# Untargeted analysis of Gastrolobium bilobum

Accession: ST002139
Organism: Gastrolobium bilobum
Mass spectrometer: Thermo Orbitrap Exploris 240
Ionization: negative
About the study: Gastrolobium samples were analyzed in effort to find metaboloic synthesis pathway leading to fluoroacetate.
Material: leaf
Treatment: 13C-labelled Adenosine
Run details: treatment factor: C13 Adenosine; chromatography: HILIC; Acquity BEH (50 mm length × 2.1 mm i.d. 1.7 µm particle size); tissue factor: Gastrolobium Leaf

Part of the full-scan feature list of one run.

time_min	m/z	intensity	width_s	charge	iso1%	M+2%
1.54	221.067	7.3e4	3	-	-	-
1.54	431.016	6.2e4	1	-	-	-
1.54	387.842	4.7e4	3	-	-	-
1.54	185.032	4.5e4	2	-	-	-
1.54	418.099	1.7e5	1	-	-	-
1.54	401.109	1.7e5	1	-	-	-
1.54	128.878	9.8e4	2	-	-	-
1.54	224.909	5.4e4	4	-	-	-
1.54	259.041	4.7e4	1	-	-	-
1.54	235.954	4.6e4	3	-	-	-
1.54	216.877	1.4e5	6	-	-	-
1.54	408.823	1.1e5	2	-	-	-
1.54	174.865	7.9e4	3	-	-	-
1.54	330.807	5.2e4	5	-	-	-
1.54	348.859	4.8e4	1	-	-	-
1.54	472.833	4.8e4	2	-	-	-
1.54	188.861	1.1e5	7	-	-	-
1.54	337.843	7.3e4	8	-	-	-
1.55	170.871	4.9e5	8	-	-	-
1.55	155.874	2.4e5	9	-	-	-
1.55	143.865	1.1e5	5	-	-	-
1.55	371.098	8.4e4	1	-	-	-
1.55	159.879	6.1e4	6	-	-	-
1.55	327.859	5.5e4	4	-	-	-
1.55	145.924	5.1e4	2	-	-	-
1.55	363.067	4.7e4	1	-	-	-
1.55	182.897	1.5e5	3	-	-	-
1.55	388.089	1.0e5	1	-	-	-
1.55	245.984	2.0e5	8	-	-	-
1.55	361.070	1.1e5	1	-	-	-
1.55	388.841	5.9e4	9	-	-	-
1.55	214.880	4.5e5	6	-	-	-
1.55	340.837	1.4e5	9	-	-	-
1.55	137.987	5.4e4	7	-	-	-
1.56	185.866	2.5e5	8	-	-	-
1.56	449.203	1.2e5	1	-	-	-
1.56	325.184	6.6e4	3	-	-	-
1.56	141.868	1.6e5	8	-	-	-
1.56	197.852	7.2e4	6	-	-	-
1.56	378.810	4.6e4	4	-	-	-
1.56	157.872	1.6e5	9	-	-	-
1.56	126.881	1.3e5	8	-	-	-
1.56	227.060	8.2e4	4	-	-	-
1.56	404.846	6.1e4	8	-	-	-
1.56	387.166	1.3e5	1	-	-	-
1.56	387.843	4.9e4	2	-	-	-
1.56	207.837	4.5e4	1	-	-	-
1.57	310.064	7.4e4	1	-	-	-
1.57	345.080	6.1e4	2	-	-	-
1.57	210.983	5.9e4	5	-	-	-
1.57	119.947	4.7e4	2	-	-	-
1.57	129.019	5.5e5	2	1	8	-
1.57	339.838	4.9e5	9	-	-	-
1.57	267.074	3.2e5	1	1	25	-
1.57	340.077	1.1e5	1	-	-	-
1.57	315.096	9.9e4	2	-	-	-
1.57	418.020	8.8e4	1	-	-	-
1.57	385.099	7.3e4	1	-	-	-
1.57	317.112	7.3e4	2	-	-	-
1.57	332.086	6.8e4	2	-	-	-
1.57	307.083	4.0e5	1	1	17	33
1.57	334.102	3.9e5	1	-	-	-
1.57	271.106	2.6e5	1	-	-	-
1.57	308.067	2.4e5	1	-	-	-
1.57	335.086	2.3e5	1	-	-	-
1.57	341.835	2.1e5	9	-	-	-
1.57	318.061	6.6e4	2	-	-	-
1.57	305.067	6.2e4	2	-	-	-
1.57	330.069	5.8e4	1	-	-	-
1.57	271.087	5.6e4	1	-	-	-
1.57	237.871	4.8e4	1	-	-	-
1.57	333.107	1.6e5	2	-	-	-
1.57	285.909	1.0e5	9	-	-	-
1.57	262.976	6.8e4	2	-	-	-
1.57	335.061	5.8e4	1	-	-	-
1.57	184.993	4.6e4	6	-	-	-
1.58	323.078	2.8e5	2	-	-	-
1.58	350.097	2.8e5	2	-	-	-
1.58	325.075	1.0e5	2	-	-	-
1.58	328.090	4.9e4	1	-	-	-
1.58	203.937	7.1e4	8	-	-	-
1.58	187.855	6.0e4	5	-	-	-
1.58	185.031	5.0e4	2	-	-	-
1.58	147.066	1.3e5	3	-	-	-
1.58	161.009	6.5e4	1	-	-	-
1.59	188.942	1.7e5	3	-	-	-
1.59	229.874	8.1e4	6	-	-	-
1.59	150.042	7.1e4	1	-	-	-
1.59	228.000	5.4e4	3	-	-	-
1.59	119.947	4.6e4	1	-	-	-
1.59	280.046	1.6e5	1	-	-	-
1.59	149.046	5.3e4	4	-	-	-
1.59	159.869	5.0e4	2	-	-	-
1.59	217.030	1.9e5	3	-	-	-
1.59	389.182	1.3e5	1	-	-	-
1.59	163.986	5.1e4	2	-	-	-
1.59	80.002	6.6e4	2	-	-	-
1.59	190.888	5.0e4	2	-	-	-
1.60	242.052	1.9e5	4	-	-	-
1.60	267.953	7.2e4	5	-	-	-
1.60	230.941	4.8e4	4	-	-	-
1.60	180.900	3.6e5	10	-	-	-
1.60	146.966	3.4e5	8	-	-	-
1.60	335.891	1.9e5	9	-	-	-
1.60	249.942	1.0e5	5	-	-	-
1.60	179.056	9.4e4	4	-	-	-
1.60	102.957	7.6e4	4	-	-	-
1.60	215.033	4.8e5	4	-	-	-
1.60	75.009	1.7e5	7	-	-	-
1.60	113.989	1.2e5	4	-	-	-
1.60	266.090	8.9e4	1	-	-	-
1.60	180.973	8.6e4	1	-	-	-
1.60	342.836	6.6e4	5	-	-	-
1.60	334.077	6.6e4	1	-	-	-
1.60	141.936	4.6e4	3	-	-	-
1.60	248.922	1.4e5	5	-	-	-
1.60	311.114	1.4e5	1	-	-	-
1.60	224.803	1.3e5	7	-	-	-
1.60	342.877	6.6e4	2	-	-	-
1.60	122.976	5.9e4	1	-	-	-
1.61	175.942	8.0e4	1	-	-	-
1.61	183.992	2.8e5	31	1	22	-
1.61	66.010	1.0e5	2	-	-	-
1.61	265.054	1.0e5	1	-	-	-
1.61	293.049	7.4e4	2	-	-	-
1.61	129.976	7.3e4	4	-	-	-
1.61	189.940	6.1e4	8	-	-	-
1.61	117.928	4.5e4	1	-	-	-
1.61	157.931	8.6e4	5	-	-	-
1.61	226.801	8.5e4	7	-	-	-
1.61	183.848	5.5e4	2	-	-	-
1.61	189.035	2.9e5	1	-	-	-
1.61	197.067	2.8e5	1	-	-	-
1.61	326.903	1.7e5	6	-	-	-
1.61	194.989	6.5e4	10	-	-	-
1.61	174.956	6.3e4	6	-	-	-
1.61	472.834	6.3e4	4	-	-	-
1.61	208.986	5.0e4	4	-	-	-
1.62	250.072	4.6e5	1	1	17	-
1.62	151.061	1.5e5	2	-	-	-
1.62	214.057	1.4e5	2	-	-	-
1.62	212.979	1.4e5	16	-	-	-
1.62	234.761	8.2e4	5	-	-	-
1.62	174.865	6.6e4	2	-	-	-
1.62	258.916	2.9e5	8	-	-	-
1.62	299.919	1.7e5	6	-	-	-
1.62	469.112	1.2e5	1	-	-	-
1.62	142.982	1.0e5	5	-	-	-
1.62	479.140	8.2e4	1	-	-	-
1.62	496.131	8.0e4	1	-	-	-
1.62	230.766	6.6e4	6	-	-	-
1.62	348.859	5.2e4	1	-	-	-
1.62	362.970	3.2e5	15	-	-	-
1.62	138.860	2.1e5	9	-	-	-
1.62	145.924	1.1e5	2	-	-	-
1.62	191.056	9.5e4	7	-	-	-
1.62	483.127	8.9e4	1	-	-	-
1.62	146.035	7.0e4	3	-	-	-
1.62	403.878	5.9e4	1	-	-	-
1.62	471.109	5.5e4	1	-	-	-
1.62	197.963	5.5e4	7	-	-	-
1.62	68.996	1.4e5	3	-	-	-
1.62	98.972	8.9e4	2	-	-	-
1.62	322.053	6.4e4	1	-	-	-
1.62	240.871	5.5e4	6	-	-	-
1.62	142.945	5.2e4	1	-	-	-
1.62	262.976	4.6e4	3	-	-	-
1.63	185.022	2.3e5	5	-	-	-
1.63	273.891	1.8e5	3	-	-	-
1.63	174.829	1.5e5	4	-	-	-
1.63	493.156	1.2e5	1	-	-	-
1.63	123.902	9.4e4	6	-	-	-
1.63	235.954	7.1e4	4	-	-	-
1.63	176.826	5.5e4	3	-	-	-
1.63	233.930	4.7e5	8	-	-	-
1.63	172.830	3.7e5	4	-	-	-
1.63	168.836	3.4e5	3	-	-	-
1.63	249.125	3.1e5	1	-	-	-
1.63	118.993	2.4e5	18	-	-	-
1.63	183.016	1.3e5	1	-	-	-
1.63	244.985	1.1e5	10	-	-	-
1.63	195.906	9.0e4	3	-	-	-
1.63	248.960	8.6e4	3	-	-	-
1.63	236.953	7.2e4	2	-	-	-
1.63	394.891	7.1e4	4	-	-	-
1.63	275.072	6.8e4	1	-	-	-
1.63	210.969	5.4e4	1	-	-	-
1.63	273.075	2.0e5	1	-	-	-
1.63	228.037	1.9e5	1	-	-	-
1.63	283.104	1.8e5	1	-	-	-
1.63	208.935	1.6e5	3	-	-	-
1.63	223.909	1.1e5	5	-	-	-
1.63	143.952	8.8e4	3	-	-	-
1.63	210.931	7.7e4	2	-	-	-
1.63	300.094	6.3e4	1	-	-	-
1.63	172.958	6.2e4	4	-	-	-
1.63	274.891	6.1e4	7	-	-	-
1.63	117.929	5.7e4	1	-	-	-
1.63	194.906	5.0e5	3	-	-	-
1.63	144.977	1.2e5	4	-	-	-
1.63	185.947	1.2e5	1	-	-	-
1.63	168.989	8.9e4	2	-	-	-
1.63	195.051	7.0e4	6	-	-	-
1.63	238.870	5.2e4	4	-	-	-
1.64	215.140	4.5e5	1	-	-	-
1.64	239.077	2.3e5	32	-	-	-
1.64	127.026	1.9e5	1	-	-	-
1.64	190.022	1.8e5	1	-	-	-
1.64	177.903	1.7e5	3	-	-	-
1.64	316.875	8.2e4	3	-	-	-
1.64	255.927	7.4e4	2	-	-	-
1.64	172.868	3.4e5	10	-	-	-
1.64	215.877	2.8e5	1	-	-	-
1.64	357.880	2.1e5	1	-	-	-
1.64	359.877	1.6e5	1	-	-	-
1.64	319.827	1.5e5	1	-	-	-
1.64	68.996	1.1e5	1	-	-	-
1.64	325.862	1.1e5	5	-	-	-
1.64	196.877	1.0e5	1	-	-	-
1.64	321.904	8.7e4	3	-	-	-
1.64	227.053	8.4e4	1	-	-	-
1.64	136.892	8.1e4	1	-	-	-
1.64	238.858	7.0e4	1	-	-	-
1.64	265.886	2.2e5	1	-	-	-
1.64	173.829	1.7e5	1	-	-	-
1.64	102.957	1.2e5	3	-	-	-
1.64	295.874	1.0e5	1	-	-	-
1.64	96.970	4.8e4	1	-	-	-
1.64	234.851	1.8e5	1	-	-	-
1.64	269.845	1.5e5	1	-	-	-
1.64	303.860	1.0e5	1	-	-	-
1.65	184.868	4.0e5	1	-	-	-
1.65	68.002	1.2e5	1	-	-	-
1.65	217.866	4.2e5	1	-	-	-
1.65	438.664	3.4e5	1	-	-	-
1.65	218.965	3.0e5	1	-	-	-
1.65	165.894	8.9e4	1	-	-	-
1.65	413.650	5.5e5	1	-	-	-
1.65	116.929	4.4e5	5	-	-	-
1.65	411.653	4.3e5	1	-	-	-
1.65	125.873	4.0e5	1	-	-	-
1.65	211.831	2.9e5	1	-	-	-
1.65	94.925	5.5e5	2	-	-	-
1.65	183.835	4.3e5	1	-	-	-
1.65	127.870	2.3e5	1	-	-	-
1.65	223.900	1.8e5	1	-	-	-
1.66	151.874	3.2e5	1	-	-	-
1.66	72.943	2.5e5	1	-	-	-
1.66	227.060	5.3e5	2	-	-	-
1.66	161.843	4.0e5	3	-	-	-
1.66	178.834	3.5e5	1	-	-	-
1.66	136.892	2.5e5	1	-	-	-
1.66	154.869	5.4e5	1	-	-	-
1.66	156.866	5.1e5	1	-	-	-
1.66	283.817	4.9e5	1	-	-	-
1.66	170.848	3.7e5	1	-	-	-
1.66	222.851	3.1e5	2	-	-	-
1.66	140.976	2.5e5	1	-	-	-
1.67	220.854	3.9e5	1	-	-	-
1.67	119.908	3.1e5	2	-	-	-
1.67	177.837	2.2e5	1	-	-	-
1.67	223.839	3.6e5	1	-	-	-
1.67	199.821	3.5e5	1	-	-	-
1.67	227.055	5.3e5	1	-	-	-
1.67	110.899	4.8e5	1	-	-	-
1.68	120.928	1.5e5	1	-	-	-
1.68	91.010	6.7e4	1	-	-	-
1.69	800.650	8.3e4	1	-	-	-
1.69	634.726	8.0e4	2	-	-	-
1.69	190.842	7.8e4	3	-	-	-
1.69	716.689	8.1e4	2	1	48	-
1.69	802.649	5.3e4	1	-	-	-
1.69	758.669	5.2e4	1	-	-	-
1.69	842.630	4.6e4	1	-	-	-
1.69	843.629	6.5e4	1	1	59	-
1.69	759.670	6.2e4	1	1	74	-
1.70	632.728	1.5e5	2	-	-	-
1.70	885.611	4.6e4	2	-	-	-
1.70	464.805	5.5e5	2	-	-	-
1.70	466.803	1.9e5	2	-	-	-
1.70	801.650	8.9e4	1	-	-	-
1.70	548.766	3.6e5	2	1	10	41
1.70	266.950	5.4e4	2	-	-	-
1.71	479.141	1.5e5	1	-	-	-
1.71	429.177	6.5e4	1	-	-	-
1.71	80.002	4.9e4	2	-	-	-
1.71	532.793	8.4e4	1	-	-	-
1.71	372.813	6.5e4	1	-	-	-
1.71	456.774	6.1e4	1	-	-	-
1.71	538.738	5.0e4	1	-	-	-
1.72	364.870	2.2e5	2	-	-	-
1.72	448.831	1.4e5	1	-	-	-
1.72	98.907	1.2e5	1	-	-	-
1.72	286.854	1.0e5	1	-	-	-
1.72	442.812	9.9e4	1	-	-	-
1.72	370.815	9.0e4	1	-	-	-
1.72	454.776	7.3e4	1	-	-	-
1.72	280.908	2.6e5	4	-	-	-
1.72	288.084	1.1e5	1	-	-	-
1.72	242.078	9.4e4	1	-	-	-
1.72	145.950	5.1e4	1	-	-	-
1.72	230.998	5.0e4	7	-	-	-
1.72	366.868	4.8e4	2	-	-	-
1.72	438.802	4.6e4	1	-	-	-
1.72	100.934	4.3e5	1	-	-	-
1.72	195.051	1.6e5	1	-	-	-
1.72	462.165	1.5e5	1	1	18	-
1.72	118.931	1.4e5	1	-	-	-
1.72	196.947	1.2e5	5	-	-	-
1.72	358.851	1.1e5	3	-	-	-
1.72	270.880	8.1e4	3	-	-	-
1.72	288.851	6.3e4	1	-	-	-
1.72	66.010	9.2e4	2	-	-	-
1.72	446.191	8.1e4	1	-	-	-
1.72	149.046	8.0e4	1	-	-	-
1.72	354.841	7.3e4	2	-	-	-
1.73	89.024	5.4e5	2	1	4	-
1.73	144.923	5.4e5	5	-	-	-
1.73	139.026	5.1e4	2	-	-	-
1.73	182.032	4.9e5	1	-	-	-
1.73	156.067	5.3e4	1	-	-	-
1.73	204.030	3.2e5	1	1	12	-
1.73	162.839	1.4e5	2	-	-	-
1.73	203.022	1.4e5	1	-	-	-
1.73	157.872	1.3e5	11	-	-	-
1.73	432.857	7.0e4	4	-	-	-
1.73	272.018	4.7e4	1	-	-	-
1.73	184.984	5.1e4	4	-	-	-
1.73	315.893	4.8e4	3	-	-	-
1.74	160.842	1.2e5	2	-	-	-
1.74	233.078	3.7e5	1	1	17	-
1.74	249.095	9.6e4	1	-	-	-
1.74	165.023	8.0e4	2	-	-	-
1.74	213.880	6.4e4	4	-	-	-
1.74	239.067	5.6e4	1	-	-	-
1.74	276.018	5.1e4	1	-	-	-
1.74	243.062	5.1e5	1	1	11	-
1.74	269.055	5.0e5	1	1	13	29
1.74	296.074	1.6e5	1	-	-	-
1.74	185.022	1.5e5	4	-	-	-
1.74	279.083	1.2e5	1	1	19	-
1.74	218.031	9.6e4	2	-	-	-
1.74	187.038	8.2e4	1	-	-	-
1.74	145.924	7.0e4	3	-	-	-
1.74	300.049	6.4e4	1	-	-	-
1.74	347.071	5.8e4	1	-	-	-
1.74	143.046	5.6e4	1	-	-	-
1.74	187.019	5.2e4	2	-	-	-
1.74	184.993	5.1e4	3	-	-	-
1.74	170.871	1.2e5	4	-	-	-
1.74	421.135	1.1e5	1	-	-	-
1.74	306.058	5.8e4	1	-	-	-
1.74	411.106	5.3e4	1	-	-	-
1.75	172.868	8.1e4	3	-	-	-
1.75	197.067	7.7e4	1	-	-	-
1.75	322.031	5.0e4	1	-	-	-
1.75	284.075	6.8e4	1	-	-	-
1.75	104.954	6.7e4	6	-	-	-
1.75	164.836	5.9e4	2	-	-	-
1.75	119.947	5.2e4	5	-	-	-
1.75	142.051	1.6e5	1	-	-	-
1.75	254.906	7.9e4	4	-	-	-
1.75	182.897	7.3e4	8	-	-	-
1.75	88.004	6.2e4	7	-	-	-
1.76	102.957	2.0e5	6	-	-	-
1.76	185.093	9.0e4	1	-	-	-
1.76	322.893	6.3e4	5	-	-	-
1.76	232.764	5.5e4	2	-	-	-
1.76	235.926	3.0e5	14	-	-	-
1.76	426.839	1.2e5	4	-	-	-
1.76	342.877	1.7e5	6	-	-	-
1.76	416.883	1.0e5	4	-	-	-
1.76	274.890	9.6e4	4	-	-	-
1.77	264.934	3.2e5	10	-	-	-
1.77	410.865	1.6e5	9	-	-	-
1.77	338.867	5.7e4	3	-	-	-
1.77	341.088	2.0e5	1	-	-	-
1.77	348.896	1.7e5	4	-	-	-
1.77	101.934	6.5e4	5	-	-	-
1.77	136.910	4.8e4	6	-	-	-
1.77	484.871	6.3e4	3	-	-	-
1.77	400.836	5.3e4	5	-	-	-
1.77	195.906	4.6e4	6	-	-	-
1.77	332.849	5.1e4	5	-	-	-
1.78	154.947	6.4e4	6	-	-	-
1.78	227.060	6.2e4	2	-	-	-
1.78	89.024	5.5e5	1	-	-	-
1.78	68.996	2.1e5	4	-	-	-
1.78	296.981	1.3e5	9	-	-	-
1.78	366.046	4.7e4	1	-	-	-
1.78	161.046	4.6e5	1	-	-	-
1.78	282.084	3.3e5	1	1	19	-
1.78	183.016	1.5e5	1	-	-	-
1.78	329.088	1.1e5	1	-	-	-
1.78	350.072	1.1e5	1	-	-	-
1.78	276.018	9.1e4	1	-	-	-
1.78	226.996	7.0e4	2	-	-	-
1.78	173.957	6.9e4	7	-	-	-
1.78	418.060	5.5e4	1	-	-	-
1.78	212.965	4.7e4	7	-	-	-
